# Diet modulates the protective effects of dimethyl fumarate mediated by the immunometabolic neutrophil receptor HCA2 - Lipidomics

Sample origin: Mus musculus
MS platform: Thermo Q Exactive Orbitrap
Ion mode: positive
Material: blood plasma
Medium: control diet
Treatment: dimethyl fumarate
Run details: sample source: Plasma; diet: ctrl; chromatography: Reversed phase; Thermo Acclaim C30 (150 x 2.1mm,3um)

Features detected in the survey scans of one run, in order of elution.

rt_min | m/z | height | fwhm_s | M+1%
18.82 | 859.721 | 6.0e5 | 13 | -
18.82 | 1876.439 | 5.7e5 | 9 | -
18.82 | 1219.656 | 4.2e5 | 12 | 44
18.82 | 845.720 | 4.2e5 | 23 | 62
18.82 | 878.722 | 3.8e5 | 23 | 55
18.82 | 1897.424 | 3.3e5 | 11 | -
18.82 | 1846.411 | 3.0e5 | 20 | 162
18.82 | 551.501 | 2.8e5 | 18 | -
18.82 | 666.674 | 2.6e5 | 9 | -
18.82 | 860.710 | 2.5e5 | 18 | -
18.82 | 883.678 | 2.5e5 | 20 | -
18.82 | 616.500 | 2.4e5 | 18 | -
18.82 | 955.806 | 2.3e5 | 12 | -
18.82 | 716.878 | 2.3e5 | 76 | -
18.82 | 589.481 | 2.3e5 | 13 | -
18.82 | 578.521 | 2.0e5 | 31 | -
18.82 | 929.790 | 2.0e5 | 22 | -
18.86 | 1013.695 | 8.5e6 | 14 | 67
18.86 | 963.681 | 6.2e6 | 17 | 72
18.86 | 1020.796 | 5.1e6 | 12 | 71
18.86 | 1922.438 | 4.4e6 | 9 | 131
18.86 | 1872.422 | 3.6e6 | 12 | 126
18.86 | 1034.790 | 3.5e6 | 12 | 61
18.86 | 647.501 | 3.1e6 | 9 | 55
18.86 | 984.774 | 2.8e6 | 14 | 52
18.86 | 1042.781 | 1.9e6 | 12 | 84
18.86 | 1972.453 | 1.8e6 | 9 | 156
18.86 | 1033.791 | 1.6e6 | 12 | -
18.86 | 983.778 | 1.5e6 | 14 | -
18.86 | 1065.711 | 1.1e6 | 9 | 79
18.86 | 633.577 | 1.0e6 | 12 | 41
18.86 | 575.502 | 9.5e5 | 20 | -
18.86 | 954.752 | 7.9e5 | 12 | 54
18.86 | 1917.483 | 7.7e5 | 9 | -
18.86 | 645.485 | 6.4e5 | 12 | 44
18.86 | 1919.491 | 6.2e5 | 9 | -
18.86 | 1151.670 | 5.8e5 | 14 | 70
18.86 | 1867.467 | 4.9e5 | 9 | -
18.86 | 1201.681 | 4.8e5 | 9 | 85
18.86 | 866.776 | 4.8e5 | 14 | -
18.86 | 619.600 | 3.6e5 | 7 | -
18.86 | 1083.698 | 3.1e5 | 9 | -
18.86 | 1269.671 | 2.9e5 | 12 | 65
18.86 | 1796.393 | 2.8e5 | 23 | 118
18.86 | 973.788 | 2.7e5 | 12 | -
18.86 | 1074.755 | 2.7e5 | 9 | -
18.86 | 1948.450 | 2.5e5 | 12 | 87
18.86 | 1287.645 | 2.4e5 | 12 | -
18.86 | 928.738 | 2.3e5 | 13 | -
18.91 | 918.807 | 7.3e5 | 29 | 50
18.91 | 764.674 | 6.8e5 | 14 | 46
18.91 | 1047.737 | 6.4e5 | 14 | 83
18.91 | 1156.886 | 5.8e5 | 19 | 70
18.91 | 769.629 | 3.5e5 | 17 | 41
18.91 | 663.569 | 2.5e5 | 10 | -
18.91 | 828.705 | 2.2e5 | 12 | -
18.95 | 866.721 | 5.4e6 | 25 | 62
18.95 | 871.677 | 2.7e6 | 32 | 61
18.95 | 890.779 | 2.7e6 | 37 | -
18.95 | 895.740 | 2.3e6 | 29 | 56
18.95 | 1023.739 | 1.9e6 | 26 | 69
18.95 | 940.796 | 6.5e5 | 10 | -
18.95 | 685.551 | 4.7e5 | 14 | 47
18.95 | 888.656 | 2.1e5 | 14 | -
18.99 | 816.706 | 2.6e6 | 32 | 55
18.99 | 821.661 | 1.5e6 | 12 | 53
18.99 | 864.762 | 7.8e5 | 19 | 55
18.99 | 869.718 | 7.6e5 | 15 | 58
18.99 | 660.664 | 3.8e5 | 10 | 44
18.99 | 700.657 | 3.0e5 | 10 | -
18.99 | 1039.713 | 3.0e5 | 19 | -
18.99 | 887.651 | 2.2e5 | 25 | -
19.03 | 941.722 | 6.9e5 | 10 | -
19.03 | 859.677 | 5.1e5 | 16 | 53
19.03 | 795.644 | 4.0e5 | 31 | -
19.07 | 936.764 | 1.2e6 | 16 | 69
19.07 | 854.721 | 9.0e5 | 16 | 58
19.07 | 1351.370 | 8.3e5 | 9 | 97
19.07 | 935.710 | 8.2e5 | 16 | 51
19.07 | 1898.437 | 7.0e5 | 14 | 152
19.07 | 1217.384 | 6.8e5 | 9 | -
19.07 | 865.687 | 5.6e5 | 16 | -
19.07 | 909.692 | 5.1e5 | 31 | 71
19.07 | 689.582 | 2.9e5 | 19 | -
19.10 | 930.752 | 2.3e6 | 14 | 70
19.10 | 904.737 | 1.3e6 | 14 | 55
19.10 | 1848.423 | 1.1e6 | 14 | 158
19.10 | 790.689 | 7.1e5 | 28 | -
19.10 | 791.694 | 6.3e5 | 23 | 38
19.10 | 860.732 | 5.5e5 | 11 | 70
19.10 | 1941.431 | 5.2e5 | 9 | -
19.10 | 1042.818 | 5.2e5 | 14 | 39
19.10 | 908.733 | 5.0e5 | 11 | -
19.10 | 962.730 | 3.1e5 | 11 | -
19.13 | 1924.456 | 9.4e6 | 9 | 127
19.13 | 1874.441 | 6.3e6 | 14 | 145
19.13 | 1010.789 | 6.0e6 | 12 | 65
19.13 | 1018.781 | 5.1e6 | 12 | 80
19.13 | 1920.503 | 2.9e6 | 9 | 77
19.13 | 1009.793 | 2.7e6 | 12 | -
